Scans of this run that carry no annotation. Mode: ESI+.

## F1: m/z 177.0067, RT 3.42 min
- [76.998,93]
- [77.991,66]
- [86.003,310]
- [86.999,146]
- [87.995,73]
- [91.056,78]
- [95.009,999]
- [96.005,268]
- [97.003,95]
- [99.004,40]
- [104.015,433]
- [105.012,79]
- [106.993,34]
- [108.995,52]
- [116.006,204]
- [117.006,94]
- [118.001,70]
- [125.012,149]
- [126.008,58]
- [137.999,67]
- [146.006,62]
- [147.005,144]

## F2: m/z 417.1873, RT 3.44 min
- [95.085,142]
- [109.101,117]
- [134.978,427]
- [152.988,282]
- [170.959,79]
- [170.999,117]
- [175.151,82]
- [187.154,124]
- [189.167,77]
- [201.163,94]
- [225.136,87]
- [234.145,117]
- [264.144,144]
- [270.143,91]
- [282.157,88]
- [339.174,101]
- [348.180,999]
- [348.684,236]
- [357.185,361]
- [378.183,296]
- [379.181,182]
- [387.184,127]

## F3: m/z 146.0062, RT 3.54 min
- [71.927,216]
- [71.960,233]
- [72.925,234]
- [73.936,293]
- [77.988,262]
- [86.002,332]
- [86.993,648]
- [87.895,189]
- [91.949,161]
- [95.007,999]
- [95.999,248]
- [104.012,677]
- [105.018,253]
- [116.002,206]
- [116.909,375]
- [116.981,309]
- [118.905,161]
- [124.986,316]
- [125.010,213]
- [125.978,264]
- [134.919,357]
- [137.927,320]

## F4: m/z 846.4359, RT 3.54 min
- [85.026,21]
- [99.044,22]
- [107.085,109]
- [111.043,29]
- [119.085,999]
- [120.088,72]
- [129.054,37]
- [135.081,625]
- [136.085,33]
- [147.065,52]
- [281.140,165]
- [282.142,20]
- [415.213,730]
- [416.217,123]
- [432.243,25]
- [437.196,37]

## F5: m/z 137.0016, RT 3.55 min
- [70.978,67]
- [74.007,38]
- [76.998,95]
- [77.987,99]
- [78.016,37]
- [85.986,35]
- [86.003,230]
- [86.993,645]
- [87.070,48]
- [87.925,101]
- [87.996,37]
- [95.008,999]
- [95.998,532]
- [97.003,34]
- [104.013,477]
- [105.942,36]
- [107.002,37]
- [107.987,55]
- [109.971,44]
- [116.009,123]
- [120.966,89]
- [125.012,80]

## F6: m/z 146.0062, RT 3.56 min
- [70.957,94]
- [71.929,111]
- [76.998,126]
- [77.987,447]
- [86.004,616]
- [86.993,546]
- [90.946,109]
- [95.009,999]
- [95.998,314]
- [100.940,87]
- [101.943,62]
- [104.015,451]
- [105.014,95]
- [106.979,103]
- [107.950,66]
- [108.941,50]
- [116.007,281]
- [116.998,104]
- [118.928,112]
- [118.969,111]
- [134.921,89]
- [135.918,62]

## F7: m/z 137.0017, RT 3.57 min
- [74.011,35]
- [76.997,80]
- [77.987,238]
- [78.012,38]
- [78.991,53]
- [80.012,83]
- [86.003,230]
- [86.992,383]
- [95.008,999]
- [95.999,543]
- [97.005,102]
- [103.985,60]
- [104.014,370]
- [105.012,52]
- [106.008,33]
- [106.987,29]
- [109.030,66]
- [115.976,31]
- [116.009,190]
- [116.992,27]
- [118.937,31]
- [134.902,54]

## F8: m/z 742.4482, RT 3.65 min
- [107.048,41]
- [109.100,42]
- [123.117,91]
- [147.120,38]
- [159.116,38]
- [189.092,46]
- [285.187,82]
- [286.188,65]
- [287.201,45]
- [299.204,91]
- [303.139,32]
- [303.196,999]
- [304.201,257]
- [305.208,110]
- [317.213,128]
- [318.211,53]
- [363.217,320]
- [364.218,100]
- [365.228,71]
- [377.234,484]
- [378.240,129]
- [379.234,32]

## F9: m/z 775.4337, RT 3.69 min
- [399.180,729]
- [399.214,999]
- [400.187,160]
- [400.215,226]
- [401.219,23]

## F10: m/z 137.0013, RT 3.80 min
- [74.012,49]
- [77.972,40]
- [77.988,168]
- [78.996,52]
- [80.012,62]
- [86.004,256]
- [86.992,587]
- [87.052,42]
- [87.997,203]
- [95.010,999]
- [95.998,809]
- [99.004,38]
- [100.937,37]
- [101.998,28]
- [104.016,159]
- [108.002,68]
- [116.008,61]
- [118.949,39]
- [118.990,134]

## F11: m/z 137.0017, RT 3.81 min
- [76.998,30]
- [77.990,65]
- [85.948,24]
- [86.003,52]
- [86.992,392]
- [87.999,49]
- [88.074,27]
- [95.009,999]
- [95.997,286]
- [97.000,46]
- [102.953,34]
- [104.014,477]
- [105.011,27]
- [107.001,35]
- [108.012,53]
- [116.003,82]
- [125.012,55]

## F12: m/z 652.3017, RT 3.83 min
- [296.082,123]
- [306.107,101]
- [308.083,59]
- [332.120,128]
- [346.133,62]
- [362.104,66]
- [370.137,123]
- [400.121,82]
- [426.146,62]
- [427.155,65]
- [558.246,195]
- [565.224,70]
- [566.237,91]
- [576.255,999]
- [577.254,246]
- [578.257,262]
- [598.279,68]
- [616.284,237]
- [634.296,356]
- [635.301,135]
- [636.292,234]
- [652.310,268]

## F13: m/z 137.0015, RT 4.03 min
- [77.925,116]
- [77.966,247]
- [77.986,849]
- [78.010,383]
- [78.038,238]
- [80.013,196]
- [86.003,367]
- [86.993,999]
- [95.008,972]
- [95.134,220]
- [95.996,542]
- [104.016,355]
- [108.980,205]
- [109.986,230]
- [116.006,352]
- [123.111,150]
- [125.007,218]

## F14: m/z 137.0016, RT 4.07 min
- [70.003,116]
- [77.986,236]
- [78.087,35]
- [86.003,406]
- [86.993,999]
- [95.010,544]
- [95.999,402]
- [97.005,88]
- [102.080,71]
- [102.953,65]
- [104.014,266]
- [107.000,100]
- [109.987,67]
- [116.004,58]
- [129.003,102]

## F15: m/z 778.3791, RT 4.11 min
- [108.044,707]
- [109.048,52]
- [119.087,46]
- [126.055,265]
- [199.149,72]
- [205.158,44]
- [209.082,45]
- [305.189,61]
- [323.202,84]
- [341.212,61]
- [351.196,111]
- [369.207,152]
- [370.210,50]
- [387.217,241]
- [447.240,45]
- [494.258,60]
- [512.268,999]
- [513.269,285]
- [554.278,371]
- [555.278,90]
- [572.290,162]
- [573.287,58]

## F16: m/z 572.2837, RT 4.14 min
- [108.045,999]
- [111.991,52]
- [119.047,53]
- [119.089,50]
- [121.104,70]
- [126.055,136]
- [133.102,76]
- [135.078,50]
- [145.064,67]
- [145.101,86]
- [148.121,59]
- [160.118,53]
- [171.083,77]
- [185.095,53]
- [245.117,84]
- [306.191,93]
- [321.188,50]
- [323.198,106]
- [351.196,141]
- [369.209,117]
- [387.218,98]
- [512.272,276]

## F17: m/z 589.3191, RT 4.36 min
- [95.086,147]
- [107.086,248]
- [108.044,999]
- [126.056,217]
- [133.101,222]
- [143.087,213]
- [147.116,135]
- [154.097,119]
- [159.120,108]
- [161.132,98]
- [169.099,100]
- [187.147,166]
- [197.095,127]
- [277.195,100]
- [305.190,143]
- [323.197,221]
- [333.189,127]
- [351.201,180]
- [369.208,131]
- [386.239,128]
- [404.251,206]
- [529.302,405]

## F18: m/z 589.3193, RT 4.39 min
- [107.087,263]
- [108.044,999]
- [119.050,254]
- [119.087,146]
- [133.097,155]
- [143.089,200]
- [145.100,318]
- [157.066,172]
- [157.101,244]
- [163.073,152]
- [171.117,249]
- [183.121,180]
- [209.130,185]
- [225.125,170]
- [239.143,150]
- [305.188,361]
- [323.164,166]
- [333.180,217]
- [386.251,181]
- [387.253,149]
- [529.310,323]
- [530.312,198]

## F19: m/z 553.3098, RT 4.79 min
- [79.019,68]
- [167.054,33]
- [175.019,40]
- [223.063,82]
- [225.046,183]
- [226.045,35]
- [251.048,999]
- [252.053,80]
- [285.004,64]
- [299.064,97]
- [303.016,33]
- [307.110,507]
- [308.113,43]
- [355.074,45]
- [363.174,852]
- [364.181,79]
- [371.103,51]
- [419.190,75]
- [419.236,522]
- [420.238,104]
- [475.299,251]
- [476.304,56]

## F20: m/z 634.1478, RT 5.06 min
- [91.053,12]
- [119.086,11]
- [125.059,10]
- [139.814,9]
- [151.150,9]
- [244.105,9]
- [249.145,11]
- [286.027,12]
- [287.023,9]
- [308.147,11]
- [343.928,8]
- [358.076,10]
- [360.059,10]
- [364.042,9]
- [375.196,8]
- [377.109,8]
- [414.189,11]
- [449.117,12]
- [624.227,8]
- [631.659,8]
- [632.161,12]
- [634.156,999]

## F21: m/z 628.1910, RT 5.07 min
- [73.046,270]
- [91.057,536]
- [167.056,209]
- [223.062,386]
- [224.064,99]
- [225.042,952]
- [226.045,233]
- [267.000,233]
- [268.976,94]
- [281.052,134]
- [283.029,106]
- [285.009,502]
- [297.082,97]
- [299.061,999]
- [300.063,256]
- [303.023,117]
- [355.072,981]
- [356.076,213]
- [359.029,201]
- [371.102,430]
- [429.090,205]
- [445.120,109]

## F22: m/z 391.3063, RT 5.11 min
- [76.989,11]
- [77.041,18]
- [79.020,102]
- [83.086,16]
- [85.045,8]
- [95.016,14]
- [97.031,10]
- [99.063,20]
- [101.039,8]
- [110.070,9]
- [113.028,8]
- [118.075,21]
- [121.065,18]
- [147.113,8]
- [151.075,8]
- [218.867,10]
- [276.233,10]
- [314.184,9]
- [315.942,13]
- [331.302,15]
- [342.130,9]
- [391.307,999]

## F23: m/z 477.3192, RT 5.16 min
- [114.089,8]
- [123.041,7]
- [134.959,8]
- [137.056,10]
- [153.052,12]
- [155.013,9]
- [170.056,7]
- [177.013,10]
- [207.919,8]
- [242.956,7]
- [253.038,12]
- [255.162,9]
- [260.879,12]
- [325.218,7]
- [348.126,8]
- [354.755,7]
- [361.211,13]
- [365.195,140]
- [366.204,15]
- [395.308,7]
- [403.250,8]
- [477.320,999]

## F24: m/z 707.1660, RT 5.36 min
- [91.055,9]
- [225.044,14]
- [226.043,8]
- [227.041,8]
- [283.042,8]
- [288.008,6]
- [299.059,10]
- [300.062,7]
- [301.055,9]
- [357.072,16]
- [358.065,6]
- [359.073,5]
- [363.025,9]
- [433.089,13]
- [449.118,7]
- [472.362,6]
- [707.173,999]

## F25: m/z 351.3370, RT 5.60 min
- [80.948,68]
- [96.873,102]
- [99.054,59]
- [118.964,47]
- [153.092,60]
- [172.976,62]
- [182.858,43]
- [195.041,53]
- [278.138,47]
- [315.093,72]
- [348.073,36]
- [349.048,40]
- [351.336,999]

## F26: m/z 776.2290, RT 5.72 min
- [73.045,397]
- [91.058,385]
- [167.057,347]
- [168.054,131]
- [190.904,162]
- [223.067,508]
- [225.041,721]
- [281.052,235]
- [285.009,550]
- [298.083,92]
- [299.063,895]
- [300.066,223]
- [303.023,151]
- [355.067,999]
- [356.076,180]
- [357.065,244]
- [359.030,346]
- [360.039,187]
- [371.104,435]
- [372.100,207]
- [429.092,324]
- [445.132,155]

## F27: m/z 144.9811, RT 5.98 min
- [117.976,56]
- [121.965,999]
- [122.975,50]
- [123.966,153]
- [131.963,331]

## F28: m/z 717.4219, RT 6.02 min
- [109.100,22]
- [137.097,71]
- [151.112,180]
- [193.158,83]
- [194.158,25]
- [228.151,29]
- [237.089,27]
- [441.221,84]
- [497.281,999]
- [498.283,195]
- [515.293,41]
- [717.430,506]

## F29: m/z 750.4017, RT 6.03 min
- [331.142,28]
- [387.214,21]
- [487.184,28]
- [653.325,21]
- [693.354,117]
- [694.355,44]
- [695.354,26]
- [709.384,999]
- [710.386,391]
- [711.386,367]
- [712.384,36]

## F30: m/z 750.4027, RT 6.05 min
- [219.096,20]
- [331.148,52]
- [333.069,25]
- [387.212,49]
- [471.156,24]
- [487.179,38]
- [653.327,28]
- [693.351,166]
- [694.353,62]
- [695.352,55]
- [709.385,999]
- [710.387,381]
- [711.384,325]
- [712.388,44]

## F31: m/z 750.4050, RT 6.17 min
- [147.116,25]
- [331.145,35]
- [335.066,20]
- [387.210,32]
- [521.236,22]
- [653.315,32]
- [693.357,146]
- [694.352,62]
- [695.350,50]
- [709.387,999]
- [710.389,319]
- [711.288,20]
- [711.383,291]
- [712.391,57]

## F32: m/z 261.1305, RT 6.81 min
- [79.020,110]
- [115.967,45]
- [119.095,65]
- [133.062,46]
- [134.062,54]
- [135.080,27]
- [143.087,51]
- [152.982,36]
- [153.087,42]
- [154.948,68]
- [157.963,68]
- [161.093,34]
- [162.086,33]
- [164.072,44]
- [170.992,63]
- [174.071,40]
- [175.112,36]
- [179.162,43]
- [184.939,29]
- [192.872,45]
- [219.125,27]
- [261.130,999]

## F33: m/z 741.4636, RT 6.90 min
- [147.115,73]
- [251.047,74]
- [307.113,54]
- [327.079,212]
- [328.082,53]
- [363.174,32]
- [383.141,524]
- [384.150,89]
- [439.206,589]
- [440.206,143]
- [495.268,999]
- [496.270,245]
- [497.271,32]
- [551.331,467]
- [552.334,192]
- [607.393,642]
- [608.397,196]
- [609.400,23]
- [663.458,914]
- [664.461,310]
- [665.463,46]
- [685.432,40]

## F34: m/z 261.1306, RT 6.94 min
- [104.931,59]
- [109.062,69]
- [135.000,81]
- [140.925,87]
- [146.055,36]
- [147.042,39]
- [152.978,39]
- [154.947,89]
- [163.076,44]
- [164.936,116]
- [170.996,116]
- [171.960,73]
- [180.987,105]
- [188.025,66]
- [189.016,28]
- [233.896,103]
- [245.157,73]
- [261.130,999]

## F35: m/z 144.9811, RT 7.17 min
- [90.932,23]
- [98.950,146]
- [121.966,999]
- [131.960,107]

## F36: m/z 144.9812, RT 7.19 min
- [80.937,30]
- [98.951,85]
- [103.955,21]
- [108.945,28]
- [121.906,30]
- [121.965,999]
- [122.972,28]
- [131.962,268]

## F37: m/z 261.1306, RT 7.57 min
- [91.053,36]
- [92.947,60]
- [102.914,45]
- [109.051,74]
- [110.096,43]
- [123.079,38]
- [124.934,36]
- [128.064,61]
- [145.085,49]
- [170.994,111]
- [174.072,69]
- [176.063,40]
- [177.017,39]
- [184.937,35]
- [189.095,116]
- [192.895,52]
- [194.016,36]
- [203.132,36]
- [210.885,35]
- [231.054,38]
- [245.151,47]
- [261.130,999]

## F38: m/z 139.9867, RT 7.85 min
- [75.947,76]
- [80.928,119]
- [97.005,102]
- [101.944,179]
- [116.971,999]
- [126.964,346]
- [127.972,68]
- [134.979,63]
- [138.127,45]

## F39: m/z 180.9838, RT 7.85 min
- [79.022,453]
- [81.023,168]
- [84.958,295]
- [90.947,491]
- [95.950,116]
- [95.974,151]
- [98.897,153]
- [102.912,124]
- [102.972,193]
- [111.969,179]
- [113.964,214]
- [118.945,262]
- [119.919,121]
- [120.925,225]
- [122.941,238]
- [126.972,167]
- [130.921,129]
- [136.951,238]
- [152.952,999]
- [157.971,134]
- [160.942,145]
- [170.965,404]

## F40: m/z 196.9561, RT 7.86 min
- [71.926,92]
- [85.944,109]
- [86.948,92]
- [88.912,100]
- [90.946,102]
- [96.933,99]
- [98.961,107]
- [104.912,119]
- [119.959,176]
- [128.966,114]
- [129.929,100]
- [134.956,999]
- [137.946,97]
- [141.921,93]
- [145.987,121]
- [152.070,122]
- [152.965,310]
- [159.008,171]
- [170.947,126]
- [171.032,107]
- [190.964,150]
- [193.975,126]

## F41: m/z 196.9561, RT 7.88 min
- [79.071,160]
- [88.905,127]
- [91.056,197]
- [100.927,144]
- [109.004,150]
- [111.963,110]
- [126.969,125]
- [127.971,135]
- [134.014,110]
- [134.957,999]
- [140.929,127]
- [144.991,181]
- [148.907,115]
- [149.960,149]
- [150.952,143]
- [152.972,395]
- [155.951,138]
- [168.967,112]
- [173.978,191]
- [180.983,146]
- [185.963,118]
- [187.003,195]

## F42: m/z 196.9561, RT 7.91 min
- [72.936,129]
- [79.020,277]
- [90.949,115]
- [100.942,219]
- [103.049,248]
- [108.955,98]
- [118.879,101]
- [119.965,156]
- [134.957,999]
- [139.002,100]
- [141.952,112]
- [141.987,130]
- [150.952,172]
- [151.917,110]
- [152.966,528]
- [159.003,121]
- [168.955,102]
- [168.984,107]
- [170.969,96]
- [178.947,314]
- [185.003,119]
- [196.958,105]

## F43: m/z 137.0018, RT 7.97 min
- [76.998,33]
- [77.987,321]
- [86.002,390]
- [86.992,802]
- [87.929,35]
- [87.998,42]
- [90.946,22]
- [95.009,999]
- [95.975,35]
- [95.997,749]
- [97.001,78]
- [99.005,53]
- [102.953,70]
- [104.014,462]
- [107.002,29]
- [107.992,32]
- [109.989,24]
- [116.006,233]
- [120.951,21]
- [125.010,63]
- [134.977,26]

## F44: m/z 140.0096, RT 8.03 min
- [76.929,108]
- [78.984,139]
- [79.024,193]
- [80.989,279]
- [87.003,115]
- [88.993,86]
- [91.916,155]
- [97.008,999]
- [99.004,837]
- [104.995,89]
- [106.950,91]
- [109.013,95]
- [110.008,360]
- [117.015,169]
- [117.975,91]
- [118.996,489]
- [122.982,83]
- [124.964,481]
- [129.968,75]

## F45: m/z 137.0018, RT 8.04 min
- [74.975,37]
- [76.998,80]
- [77.987,353]
- [86.003,371]
- [86.993,709]
- [87.930,32]
- [87.996,90]
- [88.995,32]
- [94.988,86]
- [95.009,999]
- [95.999,918]
- [97.002,110]
- [99.005,36]
- [100.994,31]
- [102.951,67]
- [104.014,472]
- [105.005,61]
- [108.013,62]
- [114.022,27]
- [116.007,334]
- [118.945,25]
- [125.009,132]

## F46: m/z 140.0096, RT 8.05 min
- [78.996,635]
- [80.991,283]
- [88.990,191]
- [92.074,93]
- [96.971,75]
- [97.007,689]
- [99.004,999]
- [101.001,98]
- [104.957,96]
- [106.999,82]
- [108.974,99]
- [108.989,152]
- [110.008,171]
- [111.001,171]
- [116.957,83]
- [119.015,327]
- [122.969,112]
- [124.949,186]
- [124.964,207]
- [124.982,204]
- [125.973,148]
- [131.999,81]

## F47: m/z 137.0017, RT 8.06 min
- [76.997,94]
- [77.988,236]
- [78.013,33]
- [78.993,48]
- [86.002,312]
- [86.099,34]
- [86.992,999]
- [87.928,68]
- [87.994,47]
- [89.909,29]
- [89.945,28]
- [95.008,870]
- [95.999,756]
- [97.003,81]
- [98.993,45]
- [99.010,37]
- [102.952,33]
- [104.015,404]
- [105.010,38]
- [107.004,36]
- [116.004,135]
- [125.012,66]

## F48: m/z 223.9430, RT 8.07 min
- [72.936,277]
- [79.021,461]
- [90.947,237]
- [108.953,248]
- [118.926,292]
- [119.001,448]
- [119.932,187]
- [134.958,872]
- [136.951,226]
- [137.011,343]
- [138.955,223]
- [150.954,257]
- [151.955,228]
- [152.967,999]
- [153.961,657]
- [154.959,363]
- [154.995,219]
- [155.020,247]
- [155.956,206]
- [155.977,255]
- [165.014,279]
- [196.958,416]

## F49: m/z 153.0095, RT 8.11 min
- [72.935,260]
- [78.997,488]
- [79.020,213]
- [87.907,98]
- [90.948,475]
- [90.978,92]
- [97.008,999]
- [100.944,171]
- [101.014,328]
- [105.915,146]
- [108.958,225]
- [108.990,185]
- [109.011,106]
- [110.020,169]
- [118.019,107]
- [123.008,104]
- [135.926,103]
- [138.950,124]
- [139.000,128]
- [140.979,292]
- [141.016,228]
- [150.950,90]

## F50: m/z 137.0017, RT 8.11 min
- [74.015,42]
- [76.996,63]
- [77.986,372]
- [78.976,29]
- [80.015,31]
- [86.003,486]
- [86.993,999]
- [87.092,37]
- [87.999,26]
- [95.009,833]
- [95.104,35]
- [95.129,44]
- [95.998,577]
- [97.006,98]
- [99.000,59]
- [104.015,380]
- [108.011,50]
- [116.005,172]
- [116.994,54]
- [118.003,29]
- [118.992,59]
- [125.012,126]

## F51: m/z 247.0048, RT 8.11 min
- [90.904,86]
- [97.008,34]
- [99.001,52]
- [123.993,31]
- [125.002,216]
- [125.974,52]
- [126.925,51]
- [140.996,135]
- [143.012,514]
- [143.982,346]
- [153.894,228]
- [157.015,32]
- [158.946,35]
- [158.979,45]
- [159.007,999]
- [168.918,346]
- [168.991,228]
- [171.905,262]
- [186.928,613]
- [187.002,637]
- [189.914,96]
- [204.938,93]

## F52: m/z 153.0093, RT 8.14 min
- [72.936,325]
- [78.997,277]
- [79.020,88]
- [87.908,159]
- [90.948,384]
- [97.007,999]
- [100.944,119]
- [101.014,371]
- [106.972,156]
- [108.958,171]
- [108.990,92]
- [109.015,163]
- [110.016,111]
- [120.940,102]
- [122.968,97]
- [123.007,337]
- [135.927,97]
- [138.952,95]
- [139.001,172]
- [140.979,431]
- [141.012,133]
- [150.950,108]

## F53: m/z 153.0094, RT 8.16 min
- [72.937,109]
- [78.997,175]
- [79.021,421]
- [87.905,277]
- [88.951,89]
- [88.965,91]
- [90.949,184]
- [90.981,124]
- [91.949,70]
- [97.007,999]
- [101.012,135]
- [104.998,107]
- [108.991,186]
- [110.018,169]
- [118.016,160]
- [122.969,111]
- [123.009,245]
- [132.014,77]
- [140.981,298]
- [141.017,190]
- [141.989,169]
- [150.951,141]

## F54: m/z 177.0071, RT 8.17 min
- [76.998,99]
- [77.986,64]
- [86.002,350]
- [86.992,115]
- [87.994,60]
- [90.985,29]
- [95.008,999]
- [96.006,492]
- [97.003,111]
- [104.014,467]
- [105.012,127]
- [106.008,41]
- [107.002,49]
- [108.996,97]
- [116.006,252]
- [117.003,178]
- [117.999,172]
- [125.011,131]
- [126.009,89]
- [132.960,30]
- [146.007,96]
- [147.005,87]

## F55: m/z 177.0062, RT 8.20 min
- [76.993,32]
- [85.963,33]
- [86.004,447]
- [86.995,258]
- [87.992,74]
- [95.009,999]
- [96.006,231]
- [97.007,129]
- [104.014,438]
- [105.012,200]
- [107.000,33]
- [107.990,45]
- [108.995,84]
- [116.004,206]
- [117.004,129]
- [118.000,125]
- [125.012,85]
- [126.009,75]
- [146.006,123]
- [147.006,68]
- [156.974,59]
- [159.008,34]

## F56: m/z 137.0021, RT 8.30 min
- [72.936,46]
- [76.063,51]
- [77.989,44]
- [78.015,94]
- [86.003,123]
- [86.993,518]
- [87.926,93]
- [88.000,48]
- [89.967,43]
- [91.012,59]
- [92.075,49]
- [95.008,999]
- [95.999,700]
- [96.062,50]
- [97.005,203]
- [98.993,48]
- [104.015,683]
- [107.000,46]
- [107.990,130]
- [116.006,251]
- [125.013,109]
- [134.981,44]

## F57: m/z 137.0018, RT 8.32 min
- [76.998,72]
- [77.987,133]
- [78.014,47]
- [78.995,43]
- [81.995,49]
- [86.003,229]
- [86.993,839]
- [87.928,44]
- [95.009,999]
- [95.999,690]
- [96.882,40]
- [97.004,151]
- [99.000,39]
- [100.000,42]
- [102.950,81]
- [104.013,266]
- [105.008,90]
- [107.002,141]
- [116.004,258]
- [116.995,91]
- [118.949,37]
- [125.011,113]

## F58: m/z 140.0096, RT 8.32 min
- [72.936,103]
- [78.957,165]
- [78.999,311]
- [80.988,183]
- [81.014,74]
- [88.994,206]
- [90.987,193]
- [94.987,228]
- [95.999,220]
- [96.968,63]
- [97.007,999]
- [99.003,733]
- [109.015,229]
- [117.015,152]
- [118.016,175]
- [118.998,107]
- [122.984,136]
- [125.965,149]
- [127.004,191]
- [127.953,215]

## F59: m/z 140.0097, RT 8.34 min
- [76.964,73]
- [78.958,189]
- [78.996,721]
- [80.990,170]
- [86.993,67]
- [88.994,109]
- [90.979,91]
- [92.988,200]
- [96.007,87]
- [97.008,999]
- [99.005,933]
- [106.955,141]
- [108.973,118]
- [109.976,82]
- [110.006,112]
- [118.993,70]
- [120.992,60]
- [122.966,78]
- [122.986,87]
- [124.965,170]
- [125.940,60]
- [125.974,59]

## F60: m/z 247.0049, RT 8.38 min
- [80.993,39]
- [90.895,58]
- [97.008,40]
- [99.007,36]
- [108.915,156]
- [125.000,162]
- [125.972,101]
- [140.997,155]
- [143.011,339]
- [143.984,239]
- [144.015,45]
- [153.893,141]
- [157.010,41]
- [159.006,999]
- [168.919,87]
- [168.993,178]
- [171.903,301]
- [171.978,51]
- [186.927,278]
- [187.003,569]
- [189.914,57]
- [204.946,45]

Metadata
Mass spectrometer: Maxis II HD Bruker q-TOF
Study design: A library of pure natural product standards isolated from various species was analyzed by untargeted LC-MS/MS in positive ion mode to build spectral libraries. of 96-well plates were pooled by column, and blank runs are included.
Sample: run type: standard
Data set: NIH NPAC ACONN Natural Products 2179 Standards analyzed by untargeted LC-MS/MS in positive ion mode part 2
